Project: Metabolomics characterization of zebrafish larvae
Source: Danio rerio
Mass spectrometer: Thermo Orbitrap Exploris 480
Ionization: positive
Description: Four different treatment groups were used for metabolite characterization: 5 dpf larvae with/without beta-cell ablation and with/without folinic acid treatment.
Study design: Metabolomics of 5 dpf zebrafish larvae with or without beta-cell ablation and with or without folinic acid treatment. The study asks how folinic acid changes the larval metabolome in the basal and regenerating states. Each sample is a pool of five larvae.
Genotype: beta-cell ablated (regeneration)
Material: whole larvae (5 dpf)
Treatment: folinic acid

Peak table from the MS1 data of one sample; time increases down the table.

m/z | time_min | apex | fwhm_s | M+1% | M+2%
87.977 | 9.53 | 2.6e5 | 10 | - | -
442.949 | 9.53 | 1.9e5 | 9 | - | -
534.976 | 9.53 | 1.5e5 | 7 | - | -
270.977 | 9.53 | 1.3e5 | 9 | - | -
164.930 | 9.54 | 6.1e5 | 12 | - | -
250.949 | 9.54 | 3.9e5 | 11 | - | -
240.967 | 9.54 | 3.7e5 | 9 | - | -
247.004 | 9.54 | 3.0e5 | 14 | - | -
142.948 | 9.54 | 2.5e5 | 15 | - | -
360.947 | 9.54 | 2.5e5 | 9 | - | -
524.953 | 9.54 | 2.5e5 | 8 | - | -
231.022 | 9.54 | 2.1e5 | 13 | - | -
197.103 | 9.54 | 2.0e5 | 12 | - | -
404.974 | 9.54 | 1.6e5 | 8 | - | -
268.915 | 9.54 | 1.4e5 | 9 | - | -
688.959 | 9.54 | 1.3e5 | 7 | - | -
337.990 | 9.54 | 1.3e5 | 8 | - | -
375.966 | 9.54 | 1.3e5 | 9 | - | -
146.019 | 9.54 | 1.3e5 | 9 | - | -
519.981 | 9.54 | 1.1e5 | 7 | - | -
539.973 | 9.54 | 1.1e5 | 7 | - | -
770.963 | 9.54 | 1.0e5 | 6 | - | -
390.994 | 9.54 | 9.1e4 | 8 | - | -
497.967 | 9.54 | 8.6e4 | 5 | - | -
149.018 | 9.55 | 3.6e5 | 14 | - | -
344.984 | 9.55 | 2.3e5 | 13 | - | -
178.059 | 9.55 | 2.3e5 | 15 | - | -
414.955 | 9.55 | 1.4e5 | 9 | - | -
210.956 | 9.55 | 8.9e4 | 12 | - | -
222.005 | 9.55 | 8.2e4 | 17 | - | -
180.978 | 9.60 | 1.4e5 | 20 | - | -
255.098 | 9.61 | 3.3e5 | 8 | 14 | -
215.079 | 9.61 | 2.0e5 | 6 | 9 | -
78.956 | 9.62 | 3.2e5 | 11 | - | -
151.109 | 9.73 | 3.4e5 | 18 | - | -
94.930 | 9.73 | 2.0e5 | 19 | - | -
176.875 | 9.73 | 1.4e5 | 15 | - | -
196.878 | 9.73 | 8.8e4 | 24 | - | -
266.160 | 9.81 | 9.3e4 | 14 | 10 | -
85.076 | 9.87 | 8.1e5 | 25 | - | -
119.082 | 9.93 | 1.1e5 | 59 | - | -
265.112 | 9.97 | 2.6e5 | 17 | 14 | -
118.086 | 10.11 | 4.5e5 | 30 | - | -
103.087 | 10.15 | 2.9e5 | 52 | 5 | -
111.092 | 10.15 | 9.3e4 | 65 | - | -
118.086 | 10.24 | 4.6e5 | 8 | - | -
101.071 | 10.25 | 2.8e5 | 59 | - | -
170.146 | 10.27 | 2.4e5 | 11 | - | -
179.128 | 10.34 | 5.3e5 | 12 | 18 | -
118.086 | 10.36 | 4.8e5 | 5 | - | -
128.118 | 10.36 | 1.1e5 | 62 | - | -
220.647 | 10.46 | 1.4e5 | 11 | 25 | -
147.113 | 10.54 | 2.6e5 | 2 | - | -
87.092 | 10.56 | 2.7e5 | 62 | 4 | -
74.096 | 10.60 | 1.7e5 | 77 | - | -
369.250 | 10.61 | 6.9e5 | 6 | 19 | 3
191.077 | 10.61 | 1.2e5 | 9 | - | -
169.094 | 10.61 | 1.1e5 | 6 | - | -
227.655 | 10.61 | 1.1e5 | 10 | 32 | -
177.123 | 10.62 | 7.3e5 | 9 | 7 | -
272.018 | 10.62 | 7.2e5 | 25 | 9 | 36
133.097 | 10.62 | 5.2e5 | 9 | 6 | -
137.103 | 10.62 | 5.1e5 | 7 | - | -
154.124 | 10.62 | 4.8e5 | 7 | - | -
140.002 | 10.62 | 4.5e5 | 88 | - | -
399.145 | 10.62 | 4.0e5 | 7 | 15 | -
161.128 | 10.62 | 4.0e5 | 8 | 8 | -
102.091 | 10.62 | 2.9e5 | 12 | - | -
204.134 | 10.62 | 2.4e5 | 41 | 11 | -
90.095 | 10.62 | 1.8e5 | 8 | - | -
95.115 | 10.62 | 1.7e5 | 12 | - | -
108.105 | 10.62 | 1.3e5 | 8 | - | -
508.003 | 10.62 | 1.1e5 | 45 | 14 | -
111.055 | 10.62 | 1.1e5 | 94 | - | -
279.686 | 10.62 | 9.7e4 | 7 | 41 | -
268.104 | 10.62 | 9.5e4 | 110 | - | -
153.120 | 10.62 | 8.6e4 | 7 | - | -
154.130 | 10.62 | 8.5e4 | 8 | - | -
148.116 | 10.64 | 4.3e5 | 7 | 7 | -
84.081 | 10.64 | 3.8e5 | 9 | 6 | -
116.071 | 10.64 | 1.8e5 | 10 | - | -
99.092 | 10.64 | 1.1e5 | 12 | - | -
104.107 | 10.65 | 1.4e5 | 72 | - | -
255.098 | 10.65 | 8.7e4 | 82 | - | -
114.066 | 10.68 | 6.0e5 | 205 | - | -
175.144 | 10.68 | 1.4e5 | 14 | - | -
103.087 | 10.68 | 9.9e4 | 7 | - | -
82.053 | 10.71 | 1.0e5 | 12 | - | -
124.087 | 10.72 | 1.6e5 | 4 | - | -
85.076 | 10.74 | 3.7e5 | 9 | - | -
101.071 | 10.74 | 1.2e5 | 9 | - | -
325.161 | 10.77 | 1.1e5 | 10 | 14 | -
132.102 | 10.77 | 1.0e5 | 209 | - | -
184.124 | 10.80 | 3.3e5 | 10 | - | -
176.116 | 10.80 | 1.4e5 | 11 | - | -
130.097 | 10.81 | 2.7e5 | 14 | - | -
196.119 | 10.81 | 8.6e4 | 8 | - | -
124.087 | 10.83 | 1.5e5 | 4 | - | -
98.071 | 10.89 | 8.4e5 | 2 | - | -
81.045 | 10.89 | 7.9e5 | 105 | - | -
80.037 | 10.89 | 1.4e5 | 101 | - | -
95.115 | 10.90 | 2.1e5 | 12 | - | -
88.076 | 10.91 | 3.0e5 | 226 | - | -
77.091 | 10.91 | 1.9e5 | 70 | - | -
98.071 | 10.93 | 8.5e5 | 3 | - | -
188.176 | 10.95 | 4.8e5 | 47 | 10 | -
72.081 | 10.95 | 2.8e5 | 125 | 7 | -
199.194 | 10.95 | 8.6e4 | 50 | - | -
200.197 | 10.96 | 4.5e5 | 53 | - | -
89.107 | 10.96 | 2.4e5 | 83 | - | -
95.115 | 11.01 | 2.0e5 | 48 | - | -
144.982 | 11.01 | 1.6e5 | 111 | - | -
97.040 | 11.02 | 9.3e4 | 213 | - | -
252.109 | 11.02 | 8.7e4 | 91 | - | -
85.076 | 11.07 | 3.5e5 | 15 | - | -
103.087 | 11.07 | 8.8e4 | 8 | - | -
98.071 | 11.08 | 7.1e5 | 3 | - | -
124.087 | 11.08 | 9.5e4 | 10 | - | -
146.980 | 11.11 | 8.7e4 | 109 | - | -
90.091 | 11.12 | 9.6e4 | 153 | - | -
179.093 | 11.12 | 9.0e4 | 15 | - | -
136.062 | 11.16 | 2.1e5 | 113 | - | -
169.170 | 11.28 | 1.5e5 | 17 | - | -
103.087 | 11.28 | 1.0e5 | 6 | - | -
82.053 | 11.35 | 1.2e5 | 91 | - | -
98.071 | 11.54 | 6.3e5 | 7 | - | -
100.112 | 11.64 | 2.1e5 | 203 | - | -
152.118 | 11.67 | 1.8e5 | 16 | 9 | -
74.096 | 11.70 | 2.6e5 | 135 | - | -
98.071 | 11.83 | 7.1e5 | 17 | 4 | -
124.087 | 11.83 | 9.2e4 | 17 | - | -
85.076 | 11.96 | 3.1e5 | 17 | 4 | -
101.071 | 11.96 | 1.1e5 | 17 | - | -
98.071 | 12.04 | 6.4e5 | 3 | - | -
178.123 | 12.08 | 1.1e5 | 83 | - | -
140.002 | 12.09 | 6.2e5 | 4 | - | -
246.206 | 12.09 | 5.3e5 | 89 | 13 | -
264.217 | 12.13 | 9.1e4 | 88 | - | -
170.129 | 12.14 | 1.0e5 | 100 | 11 | -
155.154 | 12.15 | 1.1e5 | 147 | - | -
176.139 | 12.19 | 2.7e5 | 115 | - | -
146.165 | 12.20 | 9.3e4 | 33 | - | -
167.048 | 12.22 | 2.9e5 | 59 | - | -
194.118 | 12.22 | 2.7e5 | 145 | - | -
185.059 | 12.27 | 8.4e4 | 53 | - | -
140.002 | 12.28 | 8.8e5 | 11 | - | -
166.051 | 12.36 | 2.1e5 | 59 | - | -
183.061 | 12.38 | 5.7e5 | 52 | 11 | -
124.024 | 12.40 | 1.7e5 | 58 | - | -
158.012 | 12.48 | 6.4e5 | 55 | - | -
142.035 | 12.48 | 3.5e5 | 56 | 11 | -
199.039 | 12.50 | 2.9e5 | 58 | 8 | -
104.992 | 12.56 | 2.4e5 | 138 | - | -
160.045 | 12.56 | 9.4e4 | 56 | - | -
268.999 | 12.57 | 2.3e5 | 58 | - | -
284.972 | 12.57 | 2.1e5 | 56 | - | -
200.023 | 12.59 | 4.3e5 | 45 | - | -
184.045 | 12.59 | 2.6e5 | 46 | - | -
180.978 | 12.59 | 1.6e5 | 57 | - | -
199.001 | 12.59 | 1.1e5 | 59 | - | -
176.023 | 12.60 | 1.0e5 | 51 | - | -
203.086 | 12.61 | 5.5e5 | 147 | - | -
204.089 | 12.68 | 1.0e5 | 146 | - | -
199.999 | 12.70 | 8.8e4 | 56 | - | -
195.977 | 12.71 | 1.2e5 | 47 | - | -
114.091 | 12.71 | 1.1e5 | 121 | - | -
300.946 | 12.72 | 1.1e5 | 47 | - | -
123.055 | 12.81 | 1.2e5 | 205 | - | -
140.002 | 12.83 | 8.6e5 | 7 | - | -
195.123 | 12.90 | 1.2e5 | 145 | 9 | -
140.002 | 12.92 | 8.1e5 | 5 | - | -
152.057 | 12.92 | 1.5e5 | 28 | - | -
252.109 | 12.92 | 8.6e4 | 21 | - | -
170.081 | 12.95 | 2.3e5 | 42 | - | -
186.995 | 12.96 | 1.9e5 | 64 | - | -
202.969 | 12.96 | 1.3e5 | 61 | - | -
218.943 | 12.96 | 9.4e4 | 47 | - | -
179.035 | 12.97 | 1.1e5 | 57 | - | -
128.904 | 13.64 | 9.8e4 | 20 | - | -
131.904 | 14.50 | 1.0e5 | 135 | - | -
128.904 | 14.55 | 9.9e4 | 62 | - | -
128.904 | 15.17 | 1.1e5 | 51 | - | -
131.904 | 15.19 | 1.1e5 | 124 | - | -
130.905 | 15.24 | 9.1e4 | 106 | - | -
128.904 | 15.61 | 9.4e4 | 9 | - | -
